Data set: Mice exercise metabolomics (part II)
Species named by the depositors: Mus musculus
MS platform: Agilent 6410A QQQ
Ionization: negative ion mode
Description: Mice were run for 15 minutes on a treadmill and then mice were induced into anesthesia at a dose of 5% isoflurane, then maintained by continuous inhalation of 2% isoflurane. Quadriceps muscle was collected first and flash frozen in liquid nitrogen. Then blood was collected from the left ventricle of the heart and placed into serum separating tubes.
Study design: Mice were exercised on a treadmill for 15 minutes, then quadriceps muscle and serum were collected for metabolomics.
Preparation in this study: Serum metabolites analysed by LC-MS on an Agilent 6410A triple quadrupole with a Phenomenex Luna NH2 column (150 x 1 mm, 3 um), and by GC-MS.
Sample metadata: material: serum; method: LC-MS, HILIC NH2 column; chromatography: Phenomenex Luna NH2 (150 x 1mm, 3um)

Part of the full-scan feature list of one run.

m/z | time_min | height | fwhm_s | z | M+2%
196.904 | 28.05 | 1.1e3 | 9 | - | -
192.072 | 28.05 | 7.7e2 | 13 | - | -
311.911 | 28.10 | 1.0e3 | 9 | - | -
136.895 | 28.10 | 8.9e2 | 26 | - | -
433.294 | 28.13 | 7.3e2 | 16 | - | -
134.900 | 28.16 | 1.8e3 | 23 | - | -
208.077 | 28.16 | 1.4e3 | 7 | - | -
255.830 | 28.16 | 1.1e3 | 27 | - | -
181.000 | 28.16 | 7.1e2 | 9 | - | -
314.912 | 28.18 | 1.3e3 | 9 | - | -
274.057 | 28.18 | 8.0e2 | 20 | - | -
197.814 | 28.20 | 1.7e3 | 22 | - | -
271.165 | 28.20 | 1.0e3 | 32 | - | -
337.904 | 28.20 | 9.3e2 | 32 | - | -
330.922 | 28.21 | 1.9e3 | 22 | - | -
241.222 | 28.21 | 9.4e2 | 13 | - | -
289.916 | 28.21 | 9.4e2 | 33 | - | -
195.041 | 28.21 | 7.3e2 | 9 | - | -
156.951 | 28.23 | 8.7e2 | 16 | - | -
174.065 | 28.23 | 8.2e2 | 23 | - | -
380.979 | 28.23 | 7.6e2 | 31 | - | -
235.186 | 28.25 | 1.6e3 | 55 | - | -
193.059 | 28.25 | 1.4e3 | 28 | - | -
293.183 | 28.25 | 7.8e2 | 23 | - | -
174.963 | 28.26 | 1.6e3 | 11 | - | -
366.892 | 28.26 | 1.0e3 | 22 | - | -
268.164 | 28.26 | 7.3e2 | 13 | - | -
173.964 | 28.28 | 1.5e3 | 14 | - | -
325.025 | 28.28 | 1.4e3 | 28 | - | -
259.924 | 28.28 | 7.8e2 | 21 | - | -
335.909 | 28.30 | 7.9e2 | 35 | - | -
273.890 | 28.30 | 7.4e2 | 29 | - | -
208.079 | 28.31 | 1.5e3 | 10 | - | -
330.925 | 28.33 | 1.9e3 | 14 | - | -
314.907 | 28.33 | 1.5e3 | 9 | - | -
196.909 | 28.33 | 1.2e3 | 23 | - | -
311.915 | 28.35 | 9.9e2 | 36 | - | -
248.050 | 28.35 | 9.5e2 | 20 | - | -
176.901 | 28.35 | 7.1e2 | 6 | - | -
261.064 | 28.36 | 2.1e3 | 23 | - | -
283.273 | 28.36 | 1.9e3 | 9 | - | -
121.034 | 28.36 | 9.0e2 | 61 | - | -
162.845 | 28.36 | 7.8e2 | 14 | - | -
330.981 | 28.38 | 1.0e3 | 9 | - | -
263.060 | 28.38 | 8.6e2 | 24 | - | -
241.219 | 28.38 | 8.5e2 | 25 | - | -
334.151 | 28.38 | 7.2e2 | 18 | - | -
274.885 | 28.40 | 8.7e2 | 40 | - | -
313.914 | 28.40 | 8.0e2 | 13 | - | -
290.908 | 28.40 | 7.4e2 | 9 | - | -
209.939 | 28.41 | 1.8e3 | 32 | - | -
177.043 | 28.41 | 9.4e2 | 13 | - | -
129.093 | 28.41 | 7.7e2 | 15 | - | -
212.935 | 28.41 | 7.4e2 | 16 | - | -
208.076 | 28.45 | 1.5e3 | 4 | - | -
199.176 | 28.45 | 1.4e3 | 23 | - | -
337.903 | 28.45 | 7.7e2 | 13 | - | -
160.847 | 28.45 | 7.5e2 | 32 | - | -
214.919 | 28.46 | 1.3e3 | 67 | - | -
227.208 | 28.48 | 1.6e3 | 23 | - | -
115.081 | 28.48 | 1.5e3 | 53 | - | -
394.978 | 28.48 | 7.2e2 | 29 | - | -
234.926 | 28.50 | 2.7e3 | 53 | - | -
255.826 | 28.50 | 1.0e3 | 50 | - | -
195.813 | 28.51 | 1.4e3 | 22 | - | -
174.957 | 28.51 | 1.3e3 | 19 | - | -
276.935 | 28.51 | 9.4e2 | 24 | - | -
259.925 | 28.51 | 8.0e2 | 11 | - | -
162.842 | 28.51 | 7.6e2 | 40 | - | -
272.886 | 28.53 | 2.6e3 | 15 | - | -
325.022 | 28.55 | 1.4e3 | 14 | - | -
199.174 | 28.55 | 1.4e3 | 15 | - | -
280.984 | 28.55 | 1.0e3 | 7 | - | -
293.177 | 28.55 | 7.7e2 | 4 | - | -
274.890 | 28.56 | 8.0e2 | 13 | - | -
136.939 | 28.58 | 1.7e3 | 48 | - | -
396.867 | 28.58 | 1.2e3 | 53 | - | -
230.990 | 28.58 | 8.6e2 | 29 | - | -
185.157 | 28.58 | 7.6e2 | 13 | - | -
283.275 | 28.60 | 2.1e3 | 7 | - | -
197.816 | 28.61 | 1.8e3 | 9 | - | -
227.210 | 28.61 | 1.4e3 | 12 | - | -
396.873 | 28.61 | 1.3e3 | 13 | - | -
350.865 | 28.61 | 7.8e2 | 40 | - | -
880.023 | 28.61 | 7.5e2 | 52 | - | -
233.928 | 28.63 | 2.6e3 | 34 | - | -
129.098 | 28.63 | 9.7e2 | 28 | - | -
227.205 | 28.65 | 1.6e3 | 13 | - | -
209.942 | 28.66 | 1.6e3 | 9 | - | -
330.930 | 28.66 | 1.6e3 | 9 | - | -
214.923 | 28.66 | 1.1e3 | 12 | - | -
271.166 | 28.66 | 8.6e2 | 14 | - | -
174.070 | 28.66 | 8.1e2 | 7 | - | -
280.992 | 28.66 | 7.8e2 | 11 | - | -
160.850 | 28.66 | 7.8e2 | 8 | - | -
272.892 | 28.68 | 2.3e3 | 7 | - | -
134.904 | 28.68 | 1.5e3 | 9 | - | -
310.910 | 28.68 | 9.7e2 | 11 | - | -
310.906 | 28.70 | 1.2e3 | 58 | - | -
380.981 | 28.70 | 7.2e2 | 30 | - | -
193.059 | 28.71 | 1.8e3 | 21 | - | -
364.894 | 28.71 | 1.5e3 | 55 | - | -
173.960 | 28.71 | 1.2e3 | 44 | - | -
313.915 | 28.71 | 9.3e2 | 12 | - | -
136.899 | 28.71 | 8.5e2 | 12 | - | -
130.999 | 28.71 | 7.9e2 | 8 | - | -
257.826 | 28.71 | 7.2e2 | 22 | - | -
174.961 | 28.73 | 1.2e3 | 8 | - | -
332.919 | 28.73 | 1.0e3 | 39 | - | -
129.095 | 28.73 | 8.4e2 | 16 | - | -
494.971 | 28.73 | 8.1e2 | 80 | - | -
211.934 | 28.75 | 7.9e2 | 24 | - | -
290.914 | 28.75 | 7.1e2 | 12 | - | -
143.111 | 28.76 | 1.4e3 | 12 | - | -
330.980 | 28.76 | 9.7e2 | 26 | - | -
417.077 | 28.76 | 9.6e2 | 39 | - | -
171.142 | 28.78 | 1.8e3 | 65 | - | -
208.077 | 28.78 | 1.7e3 | 37 | - | -
283.268 | 28.80 | 2.6e3 | 69 | - | -
487.284 | 28.80 | 7.3e2 | 33 | - | -
444.980 | 28.80 | 7.2e2 | 18 | - | -
325.021 | 28.81 | 1.4e3 | 5 | - | -
327.022 | 28.81 | 7.6e2 | 9 | - | -
339.037 | 28.83 | 1.0e3 | 36 | - | -
337.904 | 28.85 | 7.5e2 | 5 | - | -
268.161 | 28.85 | 7.5e2 | 12 | - | -
314.909 | 28.86 | 1.2e3 | 37 | - | -
311.911 | 28.86 | 8.1e2 | 23 | - | -
197.812 | 28.88 | 1.7e3 | 32 | - | -
230.991 | 28.88 | 1.1e3 | 38 | - | -
177.046 | 28.90 | 1.2e3 | 33 | - | -
160.845 | 28.91 | 8.0e2 | 20 | - | -
289.915 | 28.91 | 8.0e2 | 15 | - | -
272.888 | 28.93 | 2.0e3 | 20 | - | -
261.064 | 28.95 | 2.1e3 | 12 | - | -
143.112 | 28.95 | 1.7e3 | 6 | - | -
227.206 | 28.95 | 1.4e3 | 6 | - | -
280.985 | 28.95 | 1.0e3 | 11 | - | -
199.808 | 28.95 | 9.2e2 | 17 | - | -
116.934 | 28.95 | 7.8e2 | 7 | - | -
198.959 | 28.95 | 7.7e2 | 31 | - | -
115.082 | 28.96 | 1.3e3 | 12 | - | -
209.072 | 28.96 | 1.2e3 | 23 | - | -
190.018 | 28.96 | 7.7e2 | 24 | - | -
211.938 | 28.96 | 7.2e2 | 9 | - | -
195.814 | 28.98 | 1.7e3 | 25 | - | -
199.176 | 28.98 | 1.3e3 | 22 | - | -
59.017 | 29.00 | 8.1e2 | 30 | - | -
194.908 | 29.01 | 2.8e3 | 15 | - | -
195.817 | 29.03 | 1.6e3 | 8 | - | -
330.974 | 29.03 | 1.0e3 | 22 | - | -
130.996 | 29.03 | 8.2e2 | 14 | - | -
352.860 | 29.03 | 7.6e2 | 21 | - | -
268.157 | 29.03 | 7.2e2 | 12 | - | -
235.183 | 29.05 | 1.5e3 | 11 | - | -
337.899 | 29.05 | 8.7e2 | 8 | - | -
259.925 | 29.05 | 8.6e2 | 36 | - | -
285.104 | 29.06 | 2.5e3 | 40 | - | -
209.939 | 29.06 | 1.8e3 | 23 | - | -
263.057 | 29.06 | 1.2e3 | 15 | - | -
293.181 | 29.06 | 1.1e3 | 19 | - | -
380.977 | 29.06 | 7.2e2 | 7 | - | -
274.887 | 29.06 | 7.1e2 | 6 | - | -
311.915 | 29.08 | 9.1e2 | 14 | - | -
274.054 | 29.10 | 9.4e2 | 24 | - | -
121.033 | 29.10 | 8.0e2 | 27 | - | -
444.975 | 29.10 | 7.1e2 | 16 | - | -
330.923 | 29.11 | 2.0e3 | 34 | - | -
287.915 | 29.11 | 1.7e3 | 32 | - | -
292.891 | 29.11 | 1.2e3 | 11 | - | -
271.090 | 29.11 | 8.1e2 | 32 | - | -
261.060 | 29.13 | 2.3e3 | 46 | - | -
134.898 | 29.13 | 2.0e3 | 31 | - | -
199.173 | 29.13 | 1.9e3 | 14 | - | -
143.109 | 29.13 | 1.8e3 | 15 | - | -
227.204 | 29.13 | 1.5e3 | 12 | - | -
350.866 | 29.13 | 7.1e2 | 6 | - | -
197.810 | 29.15 | 2.1e3 | 27 | - | -
248.047 | 29.15 | 1.3e3 | 29 | - | -
310.904 | 29.15 | 9.9e2 | 14 | - | -
313.909 | 29.15 | 7.5e2 | 22 | - | -
292.895 | 29.18 | 1.6e3 | 7 | - | -
199.808 | 29.18 | 8.7e2 | 6 | - | -
331.922 | 29.20 | 7.5e2 | 30 | - | -
274.882 | 29.20 | 7.2e2 | 8 | - | -
280.987 | 29.21 | 1.1e3 | 20 | - | -
345.091 | 29.21 | 8.2e2 | 38 | - | -
350.862 | 29.21 | 8.1e2 | 6 | - | -
211.932 | 29.21 | 7.3e2 | 9 | - | -
366.888 | 29.21 | 7.2e2 | 24 | - | -
430.973 | 29.21 | 7.1e2 | 13 | - | -
256.238 | 29.23 | 9.1e2 | 8 | - | -
335.907 | 29.23 | 7.9e2 | 18 | - | -
233.041 | 29.23 | 7.7e2 | 9 | - | -
290.912 | 29.23 | 7.5e2 | 27 | - | -
257.926 | 29.25 | 1.0e3 | 4 | - | -
293.177 | 29.25 | 7.4e2 | 9 | - | -
982.993 | 29.26 | 2.5e3 | 10 | - | -
1040.037 | 29.26 | 1.7e3 | 42 | 1 | -
806.988 | 29.26 | 1.1e3 | 41 | - | -
1033.986 | 29.26 | 9.2e2 | 19 | - | -
705.990 | 29.26 | 8.7e2 | 10 | - | -
880.014 | 29.26 | 7.2e2 | 11 | - | -
171.145 | 29.28 | 1.6e3 | 22 | - | -
285.111 | 29.30 | 2.0e3 | 9 | - | -
311.924 | 29.30 | 8.5e2 | 6 | - | -
380.982 | 29.33 | 9.1e2 | 14 | - | -
287.921 | 29.35 | 1.5e3 | 12 | - | -
121.036 | 29.35 | 9.2e2 | 14 | - | -
417.077 | 29.35 | 9.1e2 | 10 | - | -
280.990 | 29.36 | 1.1e3 | 10 | - | -
214.922 | 29.36 | 1.1e3 | 7 | - | -
209.075 | 29.36 | 1.0e3 | 14 | - | -
396.874 | 29.38 | 9.7e2 | 11 | - | -
196.909 | 29.40 | 1.0e3 | 9 | - | -
271.165 | 29.40 | 1.0e3 | 11 | - | -
160.847 | 29.40 | 8.2e2 | 30 | - | -
276.938 | 29.40 | 8.1e2 | 13 | - | -
261.064 | 29.41 | 2.5e3 | 13 | 1 | -
197.815 | 29.43 | 1.7e3 | 16 | - | -
136.943 | 29.43 | 1.5e3 | 21 | - | -
256.242 | 29.43 | 1.1e3 | 13 | - | -
311.917 | 29.43 | 8.7e2 | 19 | - | -
380.978 | 29.43 | 8.2e2 | 6 | - | -
141.023 | 29.43 | 7.4e2 | 14 | - | -
312.914 | 29.45 | 2.5e3 | 14 | - | -
364.896 | 29.45 | 1.1e3 | 13 | - | -
214.919 | 29.45 | 9.2e2 | 8 | - | -
430.982 | 29.45 | 7.2e2 | 37 | - | -
283.272 | 29.46 | 2.5e3 | 13 | - | -
193.061 | 29.48 | 1.4e3 | 7 | - | -
195.818 | 29.48 | 1.3e3 | 10 | - | -
174.963 | 29.48 | 8.7e2 | 14 | - | -
162.845 | 29.48 | 8.1e2 | 22 | - | -
350.868 | 29.48 | 8.1e2 | 14 | - | -
272.888 | 29.50 | 2.1e3 | 38 | - | -
208.078 | 29.50 | 1.7e3 | 9 | - | -
209.939 | 29.50 | 1.6e3 | 42 | - | -
310.907 | 29.50 | 9.8e2 | 13 | - | -
396.868 | 29.50 | 9.1e2 | 18 | 1 | -
195.041 | 29.50 | 7.6e2 | 22 | - | -
293.181 | 29.51 | 7.2e2 | 19 | - | -
193.056 | 29.55 | 1.6e3 | 4 | - | -
230.989 | 29.55 | 8.1e2 | 11 | - | -
544.965 | 29.55 | 7.1e2 | 19 | - | -
235.188 | 29.56 | 1.5e3 | 28 | - | -
199.175 | 29.56 | 1.2e3 | 8 | - | -
196.905 | 29.56 | 1.2e3 | 4 | - | -
380.981 | 29.56 | 7.2e2 | 11 | - | -
292.894 | 29.60 | 1.3e3 | 18 | - | -
174.959 | 29.60 | 1.2e3 | 47 | - | -
339.040 | 29.60 | 1.1e3 | 30 | - | -
274.057 | 29.60 | 8.5e2 | 23 | - | -
253.019 | 29.60 | 8.2e2 | 9 | - | -
115.081 | 29.61 | 1.4e3 | 18 | - | -
444.983 | 29.63 | 9.0e2 | 37 | - | -
177.049 | 29.63 | 8.9e2 | 7 | - | -
417.077 | 29.65 | 8.7e2 | 16 | - | -
394.977 | 29.65 | 8.3e2 | 36 | - | -
327.022 | 29.65 | 7.6e2 | 21 | - | -
134.897 | 29.66 | 1.9e3 | 115 | - | -
263.064 | 29.68 | 9.7e2 | 8 | - | -
195.813 | 29.70 | 1.4e3 | 20 | - | -
177.041 | 29.70 | 1.1e3 | 6 | - | -
233.045 | 29.70 | 7.9e2 | 8 | - | -
364.891 | 29.73 | 1.2e3 | 32 | - | -
196.908 | 29.73 | 1.0e3 | 12 | - | -
271.159 | 29.73 | 8.0e2 | 16 | - | -
293.181 | 29.73 | 7.5e2 | 7 | - | -
193.058 | 29.75 | 1.7e3 | 10 | - | -
292.891 | 29.75 | 1.1e3 | 9 | - | -
310.903 | 29.75 | 1.1e3 | 25 | - | -
214.915 | 29.75 | 9.8e2 | 12 | - | -
335.905 | 29.75 | 7.5e2 | 93 | - | -
275.112 | 29.75 | 7.1e2 | 56 | - | -
176.049 | 29.76 | 2.7e3 | 127 | - | -
289.908 | 29.76 | 8.2e2 | 18 | - | -
271.088 | 29.76 | 7.3e2 | 39 | - | -
289.914 | 29.78 | 8.1e2 | 46 | - | -
234.926 | 29.80 | 2.1e3 | 90 | - | -
136.937 | 29.80 | 1.2e3 | 9 | - | -
263.059 | 29.80 | 9.6e2 | 19 | - | -
280.987 | 29.81 | 1.2e3 | 37 | - | -
396.866 | 29.81 | 8.9e2 | 15 | - | -
257.925 | 29.83 | 1.0e3 | 12 | - | -
417.072 | 29.83 | 9.8e2 | 10 | 1 | -
311.912 | 29.83 | 8.5e2 | 24 | - | -
129.095 | 29.85 | 9.2e2 | 46 | - | -
162.842 | 29.85 | 8.6e2 | 51 | - | -
234.005 | 29.85 | 7.2e2 | 14 | - | -
209.935 | 29.86 | 1.6e3 | 10 | - | -
380.975 | 29.86 | 7.3e2 | 13 | - | -
157.126 | 29.88 | 2.7e3 | 76 | - | -
235.184 | 29.88 | 1.6e3 | 20 | - | -
196.905 | 29.88 | 8.5e2 | 14 | - | -
444.980 | 29.88 | 7.4e2 | 18 | - | -
968.002 | 29.88 | 7.1e2 | 78 | - | -
171.141 | 29.90 | 1.9e3 | 124 | - | -
356.997 | 29.90 | 7.5e2 | 25 | - | -
227.206 | 29.96 | 1.4e3 | 25 | - | -
136.940 | 29.96 | 1.4e3 | 89 | - | -
330.978 | 29.98 | 1.1e3 | 19 | - | -
744.960 | 29.98 | 8.6e2 | 13 | - | -
331.102 | 29.98 | 7.1e2 | 11 | - | -
325.022 | 30.00 | 1.8e3 | 69 | - | -
227.204 | 30.00 | 1.6e3 | 30 | - | -
199.173 | 30.00 | 1.4e3 | 57 | - | -
325.027 | 30.01 | 1.1e3 | 11 | - | -
271.163 | 30.01 | 7.8e2 | 15 | - | -
544.969 | 30.01 | 7.3e2 | 42 | - | -
256.239 | 30.05 | 1.2e3 | 73 | - | -
199.807 | 30.05 | 1.1e3 | 102 | - | -
177.044 | 30.05 | 1.0e3 | 22 | - | -
417.078 | 30.06 | 1.0e3 | 11 | - | -
274.055 | 30.06 | 9.9e2 | 57 | - | -
195.037 | 30.06 | 8.0e2 | 10 | - | -
180.995 | 30.06 | 8.0e2 | 27 | - | -
116.932 | 30.08 | 7.5e2 | 24 | - | -
337.899 | 30.10 | 7.3e2 | 15 | - | -
334.150 | 30.10 | 7.2e2 | 37 | - | -
241.218 | 30.10 | 7.1e2 | 16 | - | -
338.897 | 30.10 | 7.1e2 | 12 | - | -
364.894 | 30.11 | 1.2e3 | 25 | - | -
235.184 | 30.13 | 1.4e3 | 33 | - | -
311.913 | 30.13 | 8.6e2 | 56 | - | -
257.926 | 30.15 | 1.0e3 | 16 | - | -
234.007 | 30.16 | 8.3e2 | 14 | - | -
396.868 | 30.18 | 1.1e3 | 60 | - | -
214.917 | 30.20 | 1.2e3 | 47 | - | -
313.913 | 30.20 | 8.0e2 | 30 | - | -
271.087 | 30.20 | 7.2e2 | 11 | - | -
366.894 | 30.21 | 8.3e2 | 11 | - | -
196.907 | 30.25 | 1.3e3 | 32 | - | -
263.058 | 30.26 | 1.1e3 | 28 | - | -
327.019 | 30.26 | 7.4e2 | 16 | - | -
380.979 | 30.28 | 8.1e2 | 31 | - | -
330.975 | 30.29 | 1.1e3 | 43 | - | -
271.163 | 30.29 | 8.6e2 | 36 | - | -
274.884 | 30.29 | 8.0e2 | 11 | - | -
417.075 | 30.31 | 9.9e2 | 22 | - | -
259.924 | 30.31 | 9.1e2 | 32 | - | -
160.845 | 30.33 | 8.7e2 | 24 | - | -
253.019 | 30.33 | 7.6e2 | 15 | - | -
380.976 | 30.33 | 7.4e2 | 21 | - | -
259.928 | 30.36 | 7.3e2 | 10 | - | -
197.812 | 30.39 | 1.9e3 | 8 | - | -
364.890 | 30.39 | 1.1e3 | 8 | - | -
136.894 | 30.39 | 9.6e2 | 92 | - | -
336.901 | 30.43 | 2.5e3 | 107 | 1 | -
208.075 | 30.43 | 2.3e3 | 89 | - | -
280.986 | 30.43 | 9.7e2 | 19 | - | -
241.220 | 30.43 | 8.6e2 | 45 | - | -
234.009 | 30.43 | 8.5e2 | 18 | - | -
272.886 | 30.44 | 1.7e3 | 68 | - | -
177.042 | 30.44 | 1.1e3 | 10 | - | -
121.033 | 30.44 | 1.1e3 | 78 | - | -
364.895 | 30.44 | 1.0e3 | 15 | - | -
356.999 | 30.44 | 7.1e2 | 38 | - | -
261.060 | 30.46 | 2.7e3 | 76 | - | -
292.895 | 30.46 | 1.2e3 | 42 | - | -
332.918 | 30.46 | 9.4e2 | 85 | - | -
350.860 | 30.46 | 7.3e2 | 55 | - | -
694.963 | 30.49 | 8.3e2 | 8 | - | -
59.017 | 30.51 | 9.4e2 | 81 | - | -
234.005 | 30.53 | 9.9e2 | 101 | - | -
197.811 | 30.56 | 2.3e3 | 102 | - | -
193.057 | 30.56 | 2.0e3 | 86 | - | -
283.267 | 30.58 | 2.8e3 | 115 | - | -
248.044 | 30.58 | 1.3e3 | 7 | - | -
235.187 | 30.59 | 1.2e3 | 8 | - | -
289.910 | 30.59 | 8.0e2 | 5 | - | -
160.845 | 30.59 | 7.6e2 | 28 | - | -
248.047 | 30.61 | 1.3e3 | 52 | - | -
241.218 | 30.61 | 8.7e2 | 12 | - | -
212.933 | 30.61 | 8.4e2 | 10 | - | -
430.976 | 30.63 | 7.5e2 | 24 | - | -
130.995 | 30.64 | 9.3e2 | 75 | - | -
329.927 | 30.64 | 7.3e2 | 78 | - | -
209.074 | 30.68 | 1.1e3 | 7 | - | -
330.084 | 30.71 | 7.1e2 | 7 | - | -
325.023 | 30.73 | 1.6e3 | 35 | - | -
330.921 | 30.74 | 2.2e3 | 97 | - | -
248.045 | 30.74 | 1.3e3 | 13 | - | -
313.912 | 30.76 | 7.1e2 | 59 | - | -
177.043 | 30.78 | 1.2e3 | 8 | - | -
314.908 | 30.78 | 1.2e3 | 102 | - | -
173.959 | 30.78 | 9.7e2 | 13 | - | -
195.036 | 30.78 | 8.1e2 | 105 | - | -
292.893 | 30.79 | 1.1e3 | 9 | - | -
59.016 | 30.79 | 8.9e2 | 93 | - | -
271.085 | 30.79 | 7.6e2 | 7 | - | -
162.842 | 30.79 | 7.3e2 | 36 | - | -
174.959 | 30.81 | 1.2e3 | 41 | - | -
256.237 | 30.81 | 9.7e2 | 5 | - | -
345.091 | 30.83 | 7.9e2 | 68 | - | -
274.052 | 30.84 | 1.1e3 | 12 | - | -
312.913 | 30.86 | 2.6e3 | 9 | - | -
271.161 | 30.86 | 9.6e2 | 37 | - | -
644.961 | 30.86 | 8.2e2 | 37 | - | -
195.816 | 30.88 | 1.4e3 | 8 | - | -
